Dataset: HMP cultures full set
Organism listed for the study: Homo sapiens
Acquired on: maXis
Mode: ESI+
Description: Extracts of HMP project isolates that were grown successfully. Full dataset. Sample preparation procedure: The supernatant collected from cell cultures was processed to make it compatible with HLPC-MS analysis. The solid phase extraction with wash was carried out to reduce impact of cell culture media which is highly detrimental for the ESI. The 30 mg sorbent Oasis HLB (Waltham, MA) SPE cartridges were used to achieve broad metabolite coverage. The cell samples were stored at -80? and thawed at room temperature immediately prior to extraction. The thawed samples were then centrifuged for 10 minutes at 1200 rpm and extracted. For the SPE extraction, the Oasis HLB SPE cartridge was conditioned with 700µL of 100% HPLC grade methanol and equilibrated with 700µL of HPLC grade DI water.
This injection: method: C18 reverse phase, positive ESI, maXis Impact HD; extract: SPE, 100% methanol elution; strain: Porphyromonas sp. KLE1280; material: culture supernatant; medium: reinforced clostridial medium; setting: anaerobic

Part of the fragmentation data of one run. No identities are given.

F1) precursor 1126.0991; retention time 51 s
# MZ Intensity
118.065 3
132.080 2
144.081 5
146.060 16
159.093 4
188.070 100
189.074 13
205.097 87
206.100 9
677.974 3
789.984 3
922.009 44
923.017 7

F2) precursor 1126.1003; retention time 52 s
# MZ Intensity
132.084 3
144.081 4
146.060 11
159.092 4
188.071 87
189.073 11
205.098 100
206.100 12
321.929 2
453.950 2
677.976 3
922.009 43
923.015 8

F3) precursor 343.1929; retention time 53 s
# MZ Intensity
125.069 10
130.065 49
132.079 9
136.075 21
153.064 19
155.083 23
170.059 13
229.154 28
239.139 21
267.130 20
284.143 22
309.146 20
326.163 18
343.189 100

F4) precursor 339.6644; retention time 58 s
# MZ Intensity
86.057 13
120.080 100
155.081 17
158.097 16
160.079 13
170.059 12
171.079 25
171.114 21
177.103 49
205.099 14
207.036 21
225.045 41
236.134 25
334.830 12

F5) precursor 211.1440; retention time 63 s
# MZ Intensity
86.098 15
112.088 9
120.084 6
123.049 6
151.090 7
157.110 12
167.156 13
178.041 8
183.148 12
189.027 8
204.756 8
205.039 6
209.121 7
211.146 100

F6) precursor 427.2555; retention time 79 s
# MZ Intensity
120.080 29
126.054 16
127.084 19
169.138 27
183.148 28
211.143 73
212.141 15
217.117 67
218.121 17
272.163 28
314.168 100
391.186 36
425.177 17
427.260 69

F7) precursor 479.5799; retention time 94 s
# MZ Intensity
86.058 15
86.096 21
136.078 15
143.119 31
167.081 13
171.115 13
187.107 50
207.036 24
229.157 16
281.070 21
283.106 100
299.092 32
317.096 50
331.167 15

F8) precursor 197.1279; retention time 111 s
# MZ Intensity
83.087 10
84.047 6
84.078 18
85.081 8
98.060 20
101.106 8
116.072 7
120.079 27
123.072 11
129.103 29
137.073 6
169.131 19
175.999 9
197.130 100

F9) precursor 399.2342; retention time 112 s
# MZ Intensity
86.098 19
110.072 18
158.090 8
175.123 7
209.095 14
227.142 12
269.121 12
286.154 13
319.163 8
335.039 10
363.211 10
384.672 8
392.726 9
399.238 100

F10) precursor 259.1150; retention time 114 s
# MZ Intensity
82.065 11
84.071 18
85.066 17
105.060 10
116.074 12
129.085 9
130.090 8
134.014 10
167.152 10
177.988 9
190.991 16
194.085 11
196.134 14
259.113 100

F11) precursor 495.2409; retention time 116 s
# MZ Intensity
116.066 3
120.080 2
127.087 10
136.076 3
230.112 24
231.116 6
247.072 2
250.156 2
259.115 100
260.119 15
263.141 2
365.181 3
449.248 3
492.251 3

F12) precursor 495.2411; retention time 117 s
# MZ Intensity
101.072 3
116.071 9
120.082 4
127.086 8
130.062 3
136.079 7
143.082 3
155.081 9
199.013 4
230.114 42
231.116 4
259.115 100
260.117 12
414.213 4

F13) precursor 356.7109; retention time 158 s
# MZ Intensity
84.081 20
86.095 61
120.082 60
129.102 15
144.101 100
147.119 20
152.079 18
181.073 23
185.163 23
199.080 16
199.181 91
227.177 49
229.156 76
230.157 21

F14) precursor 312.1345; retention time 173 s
# MZ Intensity
118.064 11
129.080 11
156.079 34
156.110 10
168.081 12
180.081 12
201.164 8
204.078 9
222.078 9
224.064 8
251.086 7
267.170 8
295.107 65
312.137 100

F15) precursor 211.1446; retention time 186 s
# MZ Intensity
86.016 5
86.098 17
108.048 5
135.107 4
136.114 12
138.122 5
141.052 6
147.105 5
151.975 4
164.109 23
183.149 14
185.149 5
188.022 7
211.145 100

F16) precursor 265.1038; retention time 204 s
# MZ Intensity
98.059 9
124.042 10
127.084 10
135.078 7
164.032 11
179.094 7
219.147 15
220.180 8
225.050 7
234.129 9
234.156 10
242.130 15
247.119 10
265.105 100

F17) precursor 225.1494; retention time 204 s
# MZ Intensity
86.048 5
95.086 8
109.063 5
121.100 7
136.049 4
154.052 3
162.009 3
177.092 4
182.958 9
195.104 7
195.988 3
200.985 5
210.126 12
225.150 100

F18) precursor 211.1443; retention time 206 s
# MZ Intensity
82.067 8
86.097 19
98.059 12
110.058 5
127.085 6
137.094 6
148.991 5
154.073 5
159.016 8
183.156 12
192.100 5
196.120 8
204.946 5
211.146 100

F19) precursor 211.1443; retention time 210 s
# MZ Intensity
86.097 14
87.102 16
90.975 5
98.062 7
117.997 6
125.025 6
149.010 6
153.067 6
154.074 8
183.147 20
186.963 5
197.135 5
209.143 7
211.146 100

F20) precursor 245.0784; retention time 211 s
# MZ Intensity
98.976 11
120.083 23
134.009 7
154.073 8
187.027 12
192.093 11
197.140 7
205.045 12
221.102 13
223.014 16
226.216 12
230.112 10
243.015 10
245.078 100

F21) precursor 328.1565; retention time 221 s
# MZ Intensity
87.006 9
132.011 100
168.102 11
169.103 8
178.081 9
186.057 9
258.044 8
272.093 42
273.096 8
283.045 9
286.997 11
314.100 8
319.111 12
328.160 11

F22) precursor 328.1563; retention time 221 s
# MZ Intensity
86.007 24
112.039 12
132.009 100
137.135 11
139.057 20
142.992 15
155.044 16
167.094 14
208.081 22
272.095 41
272.132 11
273.099 18
303.132 12
307.080 17

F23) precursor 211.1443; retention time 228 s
# MZ Intensity
82.029 9
86.095 10
98.062 7
114.081 7
114.093 8
121.034 11
126.076 7
129.935 4
154.073 13
163.005 7
180.082 10
183.146 7
194.121 9
211.147 100

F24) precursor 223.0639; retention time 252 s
# MZ Intensity
115.044 12
119.958 10
167.061 11
188.124 16
194.035 10
197.120 12
198.963 16
200.076 10
207.033 11
207.140 12
208.040 12
209.009 13
211.152 10
223.063 100

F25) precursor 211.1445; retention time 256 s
# MZ Intensity
84.961 5
86.099 5
98.060 12
140.065 5
140.140 8
154.073 18
154.096 5
167.153 3
183.151 5
211.146 100

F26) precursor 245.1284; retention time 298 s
# MZ Intensity
98.023 12
105.062 10
107.052 10
120.079 77
154.074 35
155.077 16
164.989 10
176.891 11
196.023 17
203.064 12
216.106 11
221.134 14
243.293 11
245.130 100

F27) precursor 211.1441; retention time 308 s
# MZ Intensity
86.096 19
100.070 8
135.098 7
138.126 7
139.128 8
150.063 10
154.074 13
167.149 9
169.100 13
171.017 9
173.136 8
183.149 11
195.096 8
211.146 100

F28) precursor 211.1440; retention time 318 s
# MZ Intensity
76.928 7
86.096 7
86.119 9
98.060 10
114.092 12
125.986 16
139.053 4
154.076 7
167.155 6
183.148 8
184.154 7
189.953 8
202.887 5
211.145 100

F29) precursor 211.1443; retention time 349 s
# MZ Intensity
86.093 3
138.125 9
140.105 2
155.074 4
155.933 5
167.152 4
169.097 4
174.902 4
192.108 5
208.873 6
211.145 100

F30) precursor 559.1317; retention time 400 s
# MZ Intensity
159.089 2
210.014 2
223.061 5
225.041 4
227.036 3
282.062 2
285.038 3
299.052 2
300.066 2
301.052 2
357.067 3
367.228 2
420.031 2
559.129 100

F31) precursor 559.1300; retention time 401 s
# MZ Intensity
91.057 1
223.034 1
223.063 4
225.063 3
234.995 2
268.804 1
283.096 1
298.082 2
299.056 3
325.107 1
356.070 2
357.072 2
373.098 3
559.131 100

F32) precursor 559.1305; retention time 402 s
# MZ Intensity
223.062 4
225.043 3
288.014 3
299.073 2
300.057 5
301.036 2
301.069 4
301.200 5
357.067 2
371.100 3
372.086 3
375.082 2
536.983 2
559.134 100

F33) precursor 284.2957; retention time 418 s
# MZ Intensity
80.947 7
87.898 8
143.010 12
184.209 8
211.891 9
223.167 10
238.875 9
240.244 14
279.900 10
284.298 100

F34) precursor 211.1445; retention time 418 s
# MZ Intensity
86.095 14
114.089 6
138.113 8
140.142 8
154.080 9
155.158 4
167.119 6
183.145 11
191.980 5
211.146 100

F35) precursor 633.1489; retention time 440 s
# MZ Intensity
223.061 3
224.065 4
225.044 5
227.042 3
299.068 3
355.076 3
357.070 7
371.105 3
372.104 3
373.103 3
374.102 3
431.087 3
447.116 3
633.150 100

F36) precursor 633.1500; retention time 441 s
# MZ Intensity
91.057 2
203.009 3
223.072 4
225.039 5
283.052 3
287.010 3
355.063 3
357.068 5
372.100 3
373.097 5
374.096 4
527.066 3
567.003 3
633.151 100

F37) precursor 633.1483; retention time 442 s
# MZ Intensity
92.067 15
181.010 12
203.043 9
243.036 10
249.016 16
284.997 11
286.840 10
288.166 13
299.071 10
332.818 13
341.089 10
373.127 10
442.710 14
633.146 100

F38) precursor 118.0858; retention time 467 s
# MZ Intensity
96.943 6
118.085 100

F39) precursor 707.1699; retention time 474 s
# MZ Intensity
147.069 4
223.063 4
225.040 5
299.064 5
355.079 4
356.073 6
357.062 4
371.105 5
372.098 6
373.102 4
431.065 5
447.123 4
563.512 5
707.171 100

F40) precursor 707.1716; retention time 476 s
# MZ Intensity
118.048 7
124.033 8
190.903 13
302.077 6
317.177 7
368.996 7
391.747 8
450.418 7
543.726 6
563.500 19
564.507 11
703.380 7
704.511 7
707.173 100

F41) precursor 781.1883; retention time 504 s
# MZ Intensity
225.044 8
268.992 3
299.065 5
300.066 5
357.074 4
361.027 4
371.102 7
372.099 8
373.103 4
374.093 3
430.090 3
446.119 5
447.118 3
781.187 100

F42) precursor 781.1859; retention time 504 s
# MZ Intensity
223.064 8
226.043 4
287.009 6
298.084 4
300.062 9
301.065 6
371.103 12
372.101 8
373.102 7
375.093 4
429.085 6
430.092 5
693.993 6
781.187 100

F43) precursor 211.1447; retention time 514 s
# MZ Intensity
86.096 16
87.103 7
98.063 13
140.131 5
153.068 4
183.145 5
211.146 100

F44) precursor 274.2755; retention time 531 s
# MZ Intensity
82.944 8
95.078 8
107.968 13
140.067 4
150.101 8
160.038 7
162.904 4
165.113 9
190.900 13
217.104 14
226.070 8
259.055 7
274.276 100

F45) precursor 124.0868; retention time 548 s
# MZ Intensity
106.073 7
124.086 100

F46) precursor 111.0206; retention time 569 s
# MZ Intensity
79.000 2
88.004 21
89.002 5
97.010 100
98.006 6
101.013 6
106.015 47
107.015 7
109.019 11
111.020 5

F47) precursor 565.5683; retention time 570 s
# MZ Intensity
272.816 5
281.293 20
282.281 100
283.283 21
299.306 50
309.321 20
310.310 98
311.314 23
312.319 5
327.335 41
328.332 9
547.545 6
548.573 6
565.570 68

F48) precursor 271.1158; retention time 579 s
# MZ Intensity
105.035 6
132.978 9
134.021 6
150.105 10
190.906 12
190.953 11
196.111 8
213.115 7
214.178 9
229.143 11
269.270 10
271.117 100

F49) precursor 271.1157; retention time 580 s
# MZ Intensity
106.087 7
230.134 7
254.249 7
256.257 5
269.170 7
271.115 100

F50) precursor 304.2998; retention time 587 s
# MZ Intensity
91.055 7
134.096 6
162.996 4
166.144 6
168.966 5
204.062 6
212.240 13
219.214 11
233.910 8
279.903 6
302.311 10
304.302 100
